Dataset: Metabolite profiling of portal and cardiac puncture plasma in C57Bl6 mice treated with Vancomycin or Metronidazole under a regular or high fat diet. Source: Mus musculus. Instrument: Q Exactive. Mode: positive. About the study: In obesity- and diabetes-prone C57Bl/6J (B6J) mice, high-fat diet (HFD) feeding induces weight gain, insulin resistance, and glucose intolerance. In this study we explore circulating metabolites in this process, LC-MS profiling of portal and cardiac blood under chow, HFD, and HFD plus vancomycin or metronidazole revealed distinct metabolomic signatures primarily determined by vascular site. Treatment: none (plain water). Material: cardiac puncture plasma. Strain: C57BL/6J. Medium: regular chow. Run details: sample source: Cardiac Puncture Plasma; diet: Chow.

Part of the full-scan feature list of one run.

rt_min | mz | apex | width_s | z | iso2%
8.77 | 248.147 | 1.7e6 | 3 | 1 | -
8.77 | 606.365 | 1.2e6 | 7 | - | -
8.77 | 272.206 | 2.2e5 | 3 | - | -
8.78 | 262.163 | 1.4e6 | 4 | 1 | -
8.78 | 182.984 | 5.3e5 | 1 | - | -
8.78 | 84.959 | 8.1e5 | 1 | - | -
8.78 | 606.867 | 6.9e5 | 8 | 2 | -
8.78 | 188.034 | 2.8e5 | 4 | - | -
8.78 | 196.153 | 1.8e5 | 8 | - | -
8.79 | 146.110 | 2.0e5 | 4 | - | -
8.80 | 168.048 | 2.3e5 | 4 | - | -
8.80 | 126.054 | 1.9e5 | 13 | - | -
8.80 | 102.033 | 2.8e5 | 2 | - | -
8.80 | 280.991 | 2.6e5 | 6 | - | -
8.81 | 84.959 | 1.4e6 | 1 | - | -
8.81 | 143.154 | 2.8e5 | 8 | - | -
8.81 | 90.054 | 3.6e5 | 3 | - | -
8.81 | 122.546 | 2.6e5 | 3 | - | -
8.82 | 257.975 | 2.8e5 | 7 | - | -
8.82 | 111.038 | 6.0e5 | 2 | - | -
8.82 | 132.137 | 2.0e5 | 4 | - | -
8.82 | 173.091 | 1.9e5 | 4 | - | -
8.83 | 102.033 | 5.6e5 | 2 | - | -
8.84 | 221.168 | 2.9e5 | 4 | - | -
8.84 | 208.038 | 1.3e6 | 6 | 1 | -
8.84 | 104.106 | 5.2e5 | 4 | - | -
8.85 | 193.973 | 6.7e5 | 14 | - | -
8.86 | 239.965 | 2.5e5 | 6 | - | -
8.86 | 102.033 | 1.0e6 | 4 | - | -
8.86 | 171.004 | 3.9e5 | 5 | - | -
8.86 | 584.351 | 3.3e5 | 6 | 2 | -
8.87 | 90.525 | 4.1e5 | 4 | - | -
8.87 | 145.169 | 1.9e5 | 8 | - | -
8.87 | 220.933 | 1.9e5 | 4 | - | -
8.87 | 282.903 | 1.8e5 | 4 | - | -
8.87 | 273.952 | 6.3e5 | 8 | - | -
8.87 | 296.968 | 4.3e5 | 7 | - | -
8.87 | 152.946 | 1.0e6 | 11 | - | -
8.88 | 122.546 | 9.7e5 | 5 | - | -
8.88 | 214.916 | 4.8e5 | 6 | - | -
8.88 | 162.329 | 2.2e5 | 4 | - | -
8.88 | 255.942 | 9.7e5 | 6 | - | -
8.89 | 118.064 | 3.4e5 | 9 | - | -
8.89 | 125.020 | 2.8e5 | 4 | - | -
8.90 | 232.926 | 4.2e5 | 5 | - | -
8.90 | 159.984 | 3.1e5 | 3 | - | -
8.90 | 102.090 | 2.9e5 | 1 | - | -
8.90 | 114.066 | 2.5e5 | 2 | - | -
8.90 | 248.147 | 2.5e6 | 6 | 1 | -
8.90 | 345.197 | 1.3e6 | 3 | 1 | -
8.90 | 126.989 | 6.6e5 | 7 | - | -
8.90 | 129.978 | 4.8e5 | 10 | - | -
8.91 | 323.215 | 2.6e6 | 3 | 1 | -
8.91 | 200.067 | 1.1e6 | 4 | - | -
8.91 | 506.301 | 4.7e5 | 1 | - | -
8.91 | 103.038 | 2.8e5 | 3 | - | -
8.91 | 111.038 | 1.2e6 | 9 | - | -
8.91 | 639.945 | 2.7e5 | 4 | - | -
8.92 | 185.022 | 1.7e6 | 13 | - | -
8.92 | 628.879 | 8.4e5 | 9 | - | -
8.92 | 391.281 | 3.1e5 | 10 | - | -
8.92 | 169.045 | 2.8e5 | 2 | - | -
8.92 | 99.530 | 5.0e5 | 7 | - | -
8.93 | 170.957 | 2.6e5 | 2 | - | -
8.93 | 628.377 | 1.2e6 | 7 | 1 | -
8.93 | 102.033 | 9.3e5 | 3 | - | -
8.93 | 128.070 | 2.8e5 | 2 | - | -
8.93 | 103.130 | 2.5e5 | 2 | - | -
8.93 | 145.169 | 2.2e5 | 10 | - | -
8.94 | 282.903 | 2.0e5 | 2 | - | -
8.94 | 126.989 | 5.0e5 | 1 | - | -
8.94 | 90.054 | 3.5e5 | 11 | - | -
8.95 | 584.351 | 2.4e5 | 2 | - | -
8.95 | 114.091 | 2.0e5 | 8 | - | -
8.95 | 176.127 | 9.0e5 | 6 | 1 | -
8.95 | 126.989 | 4.9e5 | 8 | - | -
8.95 | 162.006 | 1.9e5 | 4 | - | -
8.96 | 243.181 | 8.8e5 | 5 | 2 | -
8.96 | 141.065 | 8.7e5 | 5 | 1 | -
8.96 | 309.135 | 2.4e5 | 4 | - | -
8.96 | 118.085 | 1.7e6 | 2 | - | -
8.97 | 162.106 | 9.7e5 | 2 | - | -
8.97 | 151.096 | 4.4e5 | 7 | - | -
8.97 | 240.179 | 2.4e5 | 7 | - | -
8.97 | 176.163 | 8.9e5 | 4 | - | -
8.97 | 143.153 | 3.2e5 | 10 | - | -
8.98 | 245.073 | 2.5e5 | 7 | - | -
8.99 | 160.036 | 8.5e5 | 4 | 1 | -
8.99 | 176.010 | 5.5e5 | 4 | 1 | 9
8.99 | 341.288 | 4.0e5 | 4 | 1 | -
8.99 | 217.103 | 1.8e5 | 6 | - | -
9.00 | 173.077 | 3.6e5 | 6 | - | -
9.00 | 606.365 | 3.2e5 | 8 | 2 | -
9.01 | 118.065 | 2.4e5 | 3 | - | -
9.02 | 650.390 | 9.7e5 | 9 | 2 | -
9.02 | 277.114 | 2.7e5 | 2 | - | -
9.03 | 84.959 | 1.5e6 | 6 | - | -
9.04 | 118.080 | 2.4e6 | 5 | - | -
9.04 | 118.075 | 3.8e5 | 1 | - | -
9.05 | 260.159 | 3.1e5 | 3 | - | -
9.05 | 651.393 | 2.6e5 | 6 | - | -
9.05 | 90.525 | 1.7e5 | 3 | - | -
9.07 | 159.982 | 2.1e5 | 2 | - | -
9.07 | 273.119 | 1.9e6 | 3 | 1 | -
9.07 | 121.093 | 2.0e5 | 2 | - | -
9.08 | 491.302 | 1.6e6 | 3 | 1 | -
9.08 | 374.223 | 7.4e5 | 3 | - | -
9.08 | 258.142 | 3.6e5 | 4 | - | -
9.08 | 236.161 | 2.0e5 | 2 | - | -
9.08 | 639.940 | 1.9e5 | 4 | - | -
9.09 | 202.037 | 4.3e5 | 3 | - | -
9.09 | 156.041 | 1.9e6 | 9 | - | -
9.09 | 140.999 | 3.5e5 | 2 | - | -
9.09 | 120.092 | 1.1e6 | 5 | - | -
9.09 | 294.211 | 6.0e5 | 3 | - | -
9.09 | 141.070 | 5.9e5 | 5 | - | -
9.10 | 119.091 | 1.5e6 | 5 | - | -
9.10 | 159.984 | 2.3e5 | 4 | - | -
9.11 | 277.204 | 2.9e5 | 3 | - | -
9.12 | 119.093 | 4.0e5 | 5 | - | -
9.13 | 628.377 | 3.6e5 | 6 | 2 | -
9.13 | 276.201 | 1.7e6 | 4 | - | -
9.13 | 673.405 | 2.9e5 | 7 | - | -
9.13 | 240.179 | 2.4e5 | 24 | - | -
9.13 | 84.959 | 1.0e6 | 2 | - | -
9.14 | 672.403 | 7.7e5 | 8 | 2 | -
9.15 | 128.070 | 2.0e5 | 12 | - | -
9.16 | 159.123 | 9.6e5 | 4 | 1 | -
9.16 | 141.113 | 2.0e5 | 4 | - | -
9.16 | 104.106 | 2.7e5 | 17 | - | -
9.17 | 157.169 | 1.6e6 | 1 | - | -
9.18 | 84.959 | 7.6e5 | 4 | - | -
9.18 | 278.216 | 5.4e5 | 4 | 1 | -
9.18 | 208.038 | 4.7e5 | 13 | - | -
9.19 | 103.130 | 2.0e5 | 40 | - | -
9.19 | 161.139 | 2.7e6 | 4 | - | -
9.20 | 243.181 | 2.8e5 | 4 | - | -
9.21 | 229.117 | 4.7e5 | 5 | - | -
9.22 | 140.067 | 6.6e5 | 2 | - | -
9.22 | 140.105 | 8.8e5 | 1 | - | -
9.22 | 131.128 | 1.8e5 | 3 | - | -
9.22 | 139.122 | 2.0e5 | 186 | - | -
9.24 | 174.134 | 5.8e5 | 3 | 1 | -
9.24 | 160.036 | 2.0e5 | 3 | - | -
9.25 | 298.081 | 2.3e5 | 5 | 1 | -
9.26 | 276.099 | 1.3e6 | 5 | 1 | 4
9.26 | 217.153 | 2.7e5 | 4 | - | -
9.26 | 81.017 | 2.1e5 | 27 | - | -
9.27 | 241.029 | 7.7e5 | 6 | - | -
9.27 | 279.202 | 4.5e5 | 4 | 1 | -
9.27 | 650.390 | 2.9e5 | 10 | 2 | -
9.27 | 694.415 | 5.7e5 | 9 | 2 | -
9.27 | 140.999 | 3.2e5 | 5 | - | -
9.28 | 140.603 | 1.8e5 | 3 | - | -
9.28 | 450.210 | 7.7e5 | 3 | 1 | 6
9.28 | 195.122 | 7.7e5 | 414 | - | -
9.28 | 140.606 | 6.8e5 | 4 | - | -
9.28 | 84.959 | 5.9e5 | 6 | - | -
9.28 | 116.070 | 4.5e5 | 8 | 1 | -
9.29 | 277.080 | 2.4e5 | 4 | - | -
9.30 | 197.100 | 1.7e6 | 4 | 1 | -
9.30 | 132.101 | 1.7e6 | 3 | 1 | -
9.30 | 176.115 | 1.6e6 | 5 | 1 | -
9.30 | 158.092 | 3.4e5 | 5 | - | -
9.30 | 306.211 | 2.2e5 | 4 | 1 | -
9.30 | 300.095 | 1.8e5 | 4 | - | -
9.30 | 112.086 | 1.8e6 | 2 | - | -
9.30 | 132.101 | 1.7e6 | 4 | 1 | -
9.30 | 371.210 | 6.2e5 | 3 | - | -
9.30 | 130.097 | 5.3e5 | 5 | - | -
9.30 | 259.069 | 2.2e5 | 4 | - | -
9.31 | 166.083 | 2.8e5 | 5 | - | -
9.31 | 100.075 | 2.3e5 | 120 | - | -
9.31 | 145.098 | 2.1e5 | 3 | - | -
9.32 | 287.140 | 4.3e5 | 3 | 1 | -
9.32 | 468.956 | 1.7e5 | 5 | - | -
9.33 | 171.185 | 3.9e5 | 415 | 1 | -
9.33 | 189.133 | 3.6e5 | 5 | - | -
9.34 | 332.226 | 5.0e5 | 4 | 1 | -
9.36 | 110.071 | 6.3e5 | 2 | - | -
9.36 | 322.152 | 4.8e5 | 4 | 1 | 3
9.36 | 367.123 | 3.5e5 | 3 | 1 | 6
9.37 | 672.905 | 2.1e5 | 10 | - | -
9.38 | 240.027 | 1.9e5 | 6 | - | -
9.38 | 84.959 | 4.3e5 | 2 | - | -
9.39 | 716.428 | 3.7e5 | 9 | - | -
9.39 | 157.073 | 3.1e5 | 6 | 1 | -
9.40 | 110.071 | 9.7e5 | 2 | 1 | -
9.40 | 111.055 | 1.7e5 | 6 | - | -
9.40 | 115.086 | 1.2e6 | 1 | - | -
9.40 | 110.071 | 9.8e5 | 2 | 1 | -
9.40 | 170.024 | 2.3e5 | 3 | - | -
9.40 | 138.054 | 2.0e5 | 2 | - | -
9.42 | 89.107 | 5.1e5 | 1 | - | -
9.42 | 200.040 | 1.9e5 | 8 | - | -
9.42 | 178.058 | 2.6e6 | 5 | 1 | -
9.42 | 72.080 | 5.1e5 | 1 | - | -
9.42 | 194.032 | 2.7e5 | 4 | - | -
9.42 | 716.930 | 2.6e5 | 7 | 2 | -
9.42 | 138.054 | 1.8e5 | 7 | 1 | -
9.43 | 115.086 | 1.7e6 | 3 | 1 | -
9.43 | 134.100 | 7.5e5 | 4 | 1 | -
9.43 | 483.631 | 2.8e5 | 8 | 1 | -
9.43 | 70.065 | 2.7e5 | 4 | - | -
9.43 | 72.080 | 9.7e5 | 1 | - | -
9.43 | 110.071 | 7.5e5 | 2 | - | -
9.43 | 155.078 | 5.5e5 | 3 | - | -
9.43 | 212.102 | 3.0e5 | 5 | - | -
9.43 | 140.067 | 2.2e5 | 11 | - | -
9.44 | 135.101 | 2.9e5 | 35 | - | -
9.44 | 483.966 | 2.2e5 | 6 | 3 | -
9.44 | 140.999 | 3.2e5 | 9 | - | -
9.46 | 89.107 | 1.7e6 | 3 | 1 | -
9.46 | 72.080 | 1.2e6 | 2 | - | -
9.47 | 179.004 | 2.5e6 | 4 | 1 | -
9.47 | 75.099 | 4.7e5 | 1 | - | -
9.47 | 245.074 | 2.7e5 | 200 | - | -
9.48 | 72.080 | 9.8e5 | 2 | - | -
9.49 | 84.080 | 3.6e5 | 1 | - | -
9.50 | 84.080 | 1.5e6 | 1 | - | -
9.50 | 163.107 | 2.3e5 | 7 | - | -
9.50 | 70.065 | 2.0e5 | 2 | - | -
9.51 | 203.149 | 8.1e5 | 4 | 1 | -
9.51 | 221.148 | 3.1e5 | 3 | 1 | -
9.51 | 266.158 | 1.8e5 | 4 | - | -
9.51 | 129.101 | 2.0e6 | 1 | - | -
9.51 | 147.105 | 1.0e6 | 2 | - | -
9.51 | 84.959 | 3.9e5 | 9 | - | -
9.52 | 231.064 | 5.9e5 | 5 | - | -
9.53 | 116.070 | 2.5e6 | 3 | - | -
9.53 | 499.250 | 3.1e5 | 3 | - | -
9.53 | 477.267 | 2.5e5 | 3 | 1 | -
9.54 | 191.076 | 1.0e6 | 4 | - | -
9.54 | 185.068 | 4.6e5 | 5 | - | -
9.54 | 293.216 | 2.6e5 | 4 | - | -
9.54 | 128.070 | 2.3e5 | 40 | - | -
9.54 | 521.231 | 2.1e5 | 3 | - | -
9.54 | 315.198 | 1.9e5 | 3 | - | -
9.54 | 125.985 | 1.9e6 | 35 | - | -
9.54 | 101.107 | 2.6e5 | 4 | - | -
9.54 | 177.122 | 1.8e5 | 5 | - | -
9.54 | 100.111 | 1.7e5 | 11 | - | -
9.55 | 738.441 | 2.6e5 | 8 | - | -
9.55 | 359.161 | 2.4e5 | 4 | - | -
9.55 | 118.086 | 2.6e6 | 7 | - | -
9.55 | 248.111 | 2.1e5 | 3 | - | -
9.55 | 694.916 | 1.8e5 | 2 | - | -
9.55 | 170.091 | 7.3e5 | 7 | - | -
9.55 | 132.076 | 5.5e5 | 8 | - | -
9.56 | 204.133 | 8.5e5 | 4 | 1 | -
9.56 | 102.127 | 2.5e6 | 6 | - | -
9.56 | 205.153 | 8.0e5 | 3 | - | -
9.56 | 163.132 | 7.6e5 | 87 | - | -
9.56 | 226.115 | 4.7e5 | 4 | - | -
9.57 | 147.107 | 7.9e5 | 2 | - | -
9.57 | 498.307 | 3.4e5 | 9 | 3 | -
9.57 | 309.163 | 2.7e5 | 7 | - | -
9.57 | 217.153 | 2.6e5 | 3 | - | -
9.57 | 738.943 | 2.1e5 | 7 | - | -
9.57 | 131.089 | 2.0e6 | 2 | - | -
9.57 | 167.012 | 1.8e6 | 7 | - | -
9.58 | 116.070 | 1.2e6 | 3 | - | -
9.58 | 126.102 | 7.5e5 | 1 | - | -
9.60 | 203.138 | 1.0e6 | 3 | 1 | -
9.60 | 246.154 | 4.2e5 | 3 | - | -
9.60 | 225.119 | 2.3e5 | 3 | 1 | -
9.63 | 122.070 | 3.3e5 | 1 | - | -
9.65 | 127.105 | 1.2e6 | 4 | 1 | -
9.65 | 109.075 | 7.4e5 | 2 | - | -
9.65 | 191.138 | 1.1e6 | 5 | 1 | -
9.65 | 127.099 | 1.9e5 | 4 | - | -
9.66 | 512.982 | 3.2e5 | 9 | 3 | -
9.67 | 75.100 | 4.6e5 | 1 | - | -
9.67 | 167.012 | 1.7e6 | 1 | - | -
9.68 | 144.101 | 1.5e6 | 4 | 1 | -
9.68 | 144.047 | 4.9e5 | 5 | 1 | 7
9.70 | 122.071 | 2.2e6 | 5 | - | -
9.71 | 167.012 | 1.7e6 | 2 | - | -
9.71 | 260.170 | 4.0e5 | 5 | 1 | -
9.71 | 188.127 | 5.2e5 | 15 | 1 | -
9.72 | 138.102 | 3.5e5 | 4 | 1 | 3
9.73 | 90.054 | 2.0e5 | 89 | - | -
9.75 | 135.101 | 2.4e5 | 193 | - | -
9.76 | 178.085 | 2.7e5 | 5 | 1 | -
9.77 | 84.959 | 2.9e5 | 35 | - | -
9.79 | 174.159 | 4.0e5 | 4 | 1 | -
9.79 | 527.992 | 2.2e5 | 10 | 3 | -
9.80 | 130.085 | 4.6e5 | 3 | - | -
9.80 | 527.658 | 2.8e5 | 9 | - | -
9.81 | 435.110 | 1.6e6 | 4 | 1 | 8
9.82 | 130.086 | 4.9e5 | 3 | - | -
9.83 | 167.012 | 1.4e6 | 3 | - | -
9.83 | 207.068 | 1.3e6 | 4 | 2 | -
9.83 | 148.042 | 1.1e6 | 4 | 1 | 4
9.83 | 118.085 | 1.0e6 | 2 | - | -
9.83 | 451.084 | 2.4e5 | 4 | 1 | 14
9.83 | 81.017 | 2.0e5 | 240 | - | -
9.84 | 204.152 | 1.2e6 | 5 | - | -
9.85 | 204.146 | 1.7e5 | 5 | - | -
9.86 | 118.085 | 8.5e5 | 4 | - | -
9.88 | 103.130 | 1.7e5 | 127 | - | -
9.90 | 276.153 | 2.3e5 | 6 | 1 | -
9.92 | 182.984 | 1.4e6 | 4 | - | -
9.92 | 184.985 | 8.8e5 | 4 | 1 | 40
9.92 | 141.958 | 7.0e5 | 1 | - | -
9.92 | 144.981 | 5.5e5 | 33 | 1 | -
9.92 | 159.968 | 2.6e5 | 1 | - | -
9.92 | 542.333 | 2.0e5 | 8 | 3 | -
9.92 | 181.987 | 1.8e5 | 7 | - | -
9.93 | 227.112 | 8.9e5 | 5 | 1 | -
9.94 | 241.153 | 8.4e5 | 7 | - | -
9.97 | 118.086 | 7.6e5 | 2 | - | -
9.97 | 404.172 | 5.3e5 | 4 | 1 | 4
10.00 | 244.110 | 2.3e5 | 4 | 1 | -
10.00 | 167.012 | 1.3e6 | 2 | - | -
10.00 | 173.200 | 2.1e5 | 366 | - | -
10.01 | 102.127 | 2.5e6 | 63 | - | -
10.03 | 128.070 | 1.8e5 | 41 | - | -
10.04 | 167.012 | 1.2e6 | 1 | - | -
10.04 | 141.958 | 8.2e5 | 1 | 1 | -
10.04 | 118.086 | 6.3e5 | 2 | - | -
10.05 | 167.012 | 1.3e6 | 4 | - | -
10.09 | 171.148 | 5.7e5 | 24 | - | -
10.11 | 118.085 | 5.8e5 | 3 | - | -
10.12 | 167.012 | 1.2e6 | 4 | - | -
10.15 | 118.086 | 5.7e5 | 10 | - | -
10.17 | 357.210 | 3.1e5 | 6 | 1 | -
10.22 | 161.128 | 3.9e5 | 5 | 1 | -
10.22 | 355.152 | 3.2e5 | 6 | 1 | 6
10.22 | 231.169 | 3.7e5 | 5 | 1 | -
10.24 | 182.984 | 2.2e6 | 2 | 1 | -
10.24 | 141.958 | 1.1e6 | 2 | 1 | -
10.24 | 159.968 | 4.7e5 | 2 | - | -
10.29 | 79.021 | 2.7e6 | 1 | - | -
10.29 | 167.012 | 1.1e6 | 10 | - | -
10.31 | 177.122 | 2.0e5 | 6 | - | -
10.31 | 118.086 | 5.2e5 | 3 | - | -
10.36 | 118.086 | 4.8e5 | 7 | - | -
10.38 | 144.981 | 6.7e5 | 11 | - | -
10.38 | 84.959 | 2.1e5 | 16 | - | -
10.39 | 113.107 | 4.3e5 | 5 | 1 | -
10.40 | 144.981 | 6.1e5 | 5 | - | -
10.42 | 198.123 | 1.1e6 | 4 | 1 | -
10.44 | 75.099 | 4.1e5 | 2 | - | -
10.44 | 167.012 | 9.6e5 | 1 | - | -
10.46 | 118.085 | 4.6e5 | 4 | - | -
10.49 | 167.012 | 1.0e6 | 13 | - | -
10.49 | 144.981 | 7.3e5 | 6 | 1 | 61
10.49 | 171.148 | 5.2e5 | 4 | - | -
10.53 | 164.073 | 4.3e5 | 5 | 1 | 7
10.56 | 118.085 | 4.3e5 | 5 | - | -
10.57 | 118.086 | 4.6e5 | 3 | - | -
10.60 | 104.106 | 4.0e5 | 5 | 1 | -
10.61 | 280.090 | 2.0e6 | 3 | 1 | 1
10.61 | 118.085 | 4.5e5 | 3 | - | -
10.62 | 171.148 | 5.8e5 | 22 | - | -
10.63 | 121.068 | 6.0e5 | 4 | - | -
10.64 | 132.101 | 2.3e5 | 76 | - | -
10.65 | 118.086 | 4.0e5 | 5 | - | -
10.67 | 176.127 | 3.8e5 | 5 | 1 | -
10.68 | 260.195 | 2.6e5 | 4 | 1 | -
10.70 | 167.012 | 9.6e5 | 29 | - | -
10.72 | 118.086 | 3.6e5 | 2 | - | -
10.76 | 182.984 | 2.1e6 | 2 | - | -
10.76 | 144.981 | 7.3e5 | 2 | - | -
10.78 | 118.086 | 6.0e5 | 4 | - | -
10.81 | 102.127 | 2.4e6 | 11 | - | -
10.82 | 128.070 | 1.9e5 | 20 | - | -
10.83 | 84.959 | 2.0e5 | 45 | - | -
10.86 | 118.086 | 3.3e5 | 3 | - | -
10.87 | 158.026 | 1.0e6 | 153 | - | -
10.90 | 144.981 | 7.1e5 | 3 | - | -
10.92 | 184.985 | 5.8e5 | 16 | 1 | -
10.92 | 118.086 | 3.5e5 | 3 | - | -
10.93 | 246.179 | 1.3e6 | 5 | 1 | -
10.94 | 171.148 | 5.4e5 | 11 | - | -
10.94 | 123.593 | 4.2e5 | 4 | - | -
10.94 | 118.086 | 3.1e5 | 12 | - | -
10.95 | 144.981 | 7.2e5 | 3 | - | -
10.96 | 163.132 | 7.7e5 | 74 | - | -
10.97 | 75.100 | 3.7e5 | 1 | - | -
10.97 | 110.019 | 2.4e5 | 1 | - | -
10.98 | 141.958 | 1.3e6 | 7 | - | -
10.99 | 144.981 | 7.6e5 | 2 | 1 | 65
10.99 | 182.984 | 2.6e6 | 7 | 1 | -
10.99 | 159.968 | 5.2e5 | 7 | - | -
10.99 | 186.980 | 2.4e5 | 16 | - | -
11.00 | 102.127 | 2.4e6 | 5 | - | -
11.01 | 205.154 | 3.2e5 | 5 | - | -
11.03 | 173.077 | 3.3e5 | 321 | - | -
11.08 | 79.021 | 2.4e6 | 2 | - | -
11.09 | 102.127 | 2.4e6 | 23 | - | -
11.10 | 171.148 | 5.5e5 | 40 | - | -
11.10 | 242.640 | 1.1e6 | 6 | 2 | -
11.10 | 128.070 | 1.8e5 | 5 | - | -
11.14 | 79.021 | 2.7e6 | 3 | - | -
11.15 | 141.958 | 2.2e5 | 6 | - | -
11.16 | 167.012 | 7.8e5 | 2 | - | -
11.19 | 163.132 | 6.8e5 | 16 | - | -
11.21 | 128.070 | 1.8e5 | 15 | - | -
